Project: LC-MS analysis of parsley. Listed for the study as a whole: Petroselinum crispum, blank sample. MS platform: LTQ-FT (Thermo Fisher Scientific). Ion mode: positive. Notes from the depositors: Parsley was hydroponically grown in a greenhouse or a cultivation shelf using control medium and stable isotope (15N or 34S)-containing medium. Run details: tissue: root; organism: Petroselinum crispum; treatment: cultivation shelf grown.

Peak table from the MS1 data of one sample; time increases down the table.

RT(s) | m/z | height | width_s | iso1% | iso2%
786 | 363.0687 | 4.0e4 | 21 | - | -
788 | 705.1848 | 1.1e5 | 17 | 32 | -
788 | 684.2555 | 8.9e4 | 30 | 26 | -
788 | 614.3099 | 7.2e4 | 15 | - | -
788 | 691.0929 | 6.4e4 | 29 | - | -
788 | 552.8817 | 6.4e4 | 15 | - | -
788 | 502.6214 | 4.1e4 | 23 | - | -
788 | 1382.1390 | 3.6e4 | 17 | - | -
788 | 1105.7265 | 3.1e4 | 25 | - | -
790 | 552.8610 | 5.6e4 | 15 | - | -
792 | 547.2342 | 6.2e4 | 11 | - | -
792 | 1407.4285 | 6.1e4 | 29 | 59 | 27
792 | 490.1958 | 3.9e4 | 36 | - | -
792 | 707.2213 | 3.2e4 | 12 | - | -
792 | 704.2709 | 3.1e4 | 42 | - | -
794 | 1386.4985 | 5.8e4 | 36 | 58 | 23
796 | 885.2479 | 7.2e4 | 23 | 33 | -
796 | 1047.3021 | 5.6e4 | 19 | 37 | -
796 | 1026.3719 | 5.4e4 | 21 | - | -
796 | 702.2421 | 3.1e4 | 44 | - | -
798 | 864.3193 | 1.3e5 | 16 | 31 | 8
798 | 1206.4341 | 9.8e4 | 20 | 44 | 22
798 | 651.2451 | 7.2e4 | 16 | 25 | -
800 | 1227.3651 | 7.3e4 | 16 | 45 | 23
802 | 607.1714 | 3.5e4 | 14 | - | -
804 | 614.2781 | 5.4e4 | 29 | - | -
804 | 691.0606 | 4.6e4 | 25 | - | -
804 | 831.3089 | 3.3e4 | 35 | - | -
804 | 883.2568 | 3.2e4 | 20 | 69 | -
806 | 1046.3886 | 3.4e4 | 38 | - | -
806 | 1067.3161 | 3.1e4 | 31 | - | -
808 | 783.2163 | 8.0e4 | 33 | 30 | -
809 | 724.1989 | 1.2e5 | 39 | - | -
809 | 263.0161 | 7.9e4 | 10 | - | -
809 | 707.2217 | 3.6e4 | 27 | 34 | -
811 | 1045.3865 | 9.9e4 | 40 | - | -
813 | 552.8326 | 2.9e4 | 15 | - | -
815 | 272.0875 | 4.7e4 | 12 | - | -
817 | 263.0163 | 1.3e5 | 14 | 6 | 8
817 | 487.0694 | 6.9e4 | 15 | 14 | 10
819 | 242.0870 | 3.3e4 | 19 | - | -
821 | 305.1705 | 3.9e4 | 12 | - | -
823 | 580.1539 | 1.1e5 | 12 | 23 | -
827 | 591.1527 | 5.5e4 | 9 | - | -
827 | 193.0701 | 3.7e4 | 9 | - | -
827 | 570.2235 | 3.1e4 | 7 | - | -
827 | 742.2063 | 3.0e4 | 9 | - | -
829 | 885.2478 | 1.1e5 | 7 | 39 | -
829 | 1026.3718 | 9.5e4 | 7 | 39 | 11
829 | 651.2451 | 7.6e4 | 7 | 35 | -
829 | 249.0370 | 5.9e4 | 7 | - | -
829 | 193.0706 | 5.8e4 | 7 | - | -
829 | 1047.3015 | 5.5e4 | 7 | - | -
829 | 193.0698 | 4.1e4 | 7 | - | -
829 | 459.1109 | 4.0e4 | 9 | - | -
829 | 753.2061 | 3.7e4 | 7 | - | -
829 | 502.5963 | 3.4e4 | 7 | - | -
832 | 662.2133 | 8.9e4 | 8 | - | -
832 | 683.1428 | 6.0e4 | 8 | - | -
832 | 624.2341 | 5.4e4 | 7 | - | -
832 | 645.1640 | 3.7e4 | 8 | - | -
834 | 614.2836 | 1.4e5 | 15 | - | -
834 | 552.8586 | 1.3e5 | 13 | - | -
834 | 691.0662 | 1.2e5 | 17 | - | -
834 | 659.1427 | 1.1e5 | 6 | - | -
834 | 502.6001 | 8.9e4 | 8 | - | -
834 | 342.1394 | 7.5e4 | 9 | - | -
834 | 328.1598 | 7.5e4 | 4 | - | -
834 | 789.7861 | 7.1e4 | 13 | - | -
834 | 394.8990 | 6.6e4 | 15 | - | -
834 | 1382.0809 | 6.2e4 | 18 | - | -
834 | 1105.6831 | 5.3e4 | 13 | - | -
834 | 425.2753 | 4.9e4 | 11 | - | -
834 | 305.1703 | 4.7e4 | 8 | - | -
834 | 368.5737 | 4.5e4 | 11 | - | -
834 | 921.4105 | 4.1e4 | 11 | - | -
834 | 750.2661 | 4.0e4 | 4 | - | -
834 | 348.0702 | 4.0e4 | 4 | - | -
834 | 1353.9982 | 3.9e4 | 10 | - | -
834 | 394.9085 | 3.2e4 | 15 | - | -
834 | 645.1877 | 3.0e4 | 10 | - | -
834 | 605.2031 | 3.0e4 | 8 | - | -
835 | 456.1710 | 1.4e5 | 6 | - | -
835 | 762.2663 | 1.2e5 | 6 | 34 | -
835 | 517.7172 | 1.2e5 | 11 | - | -
835 | 928.2709 | 1.1e5 | 6 | 52 | -
835 | 962.2448 | 1.1e5 | 13 | - | -
835 | 546.2024 | 9.9e4 | 8 | - | -
835 | 724.2868 | 9.7e4 | 6 | - | -
835 | 440.1755 | 9.6e4 | 4 | - | -
835 | 525.1670 | 9.2e4 | 6 | - | -
835 | 502.6132 | 8.7e4 | 8 | - | -
835 | 307.0830 | 8.2e4 | 8 | - | -
835 | 673.2211 | 8.2e4 | 11 | - | -
835 | 677.0232 | 8.0e4 | 11 | - | -
835 | 464.1758 | 7.6e4 | 8 | - | -
835 | 748.6435 | 7.4e4 | 11 | - | -
835 | 736.2072 | 7.3e4 | 6 | - | -
835 | 518.4637 | 6.8e4 | 11 | 28 | -
835 | 839.1626 | 6.7e4 | 11 | - | -
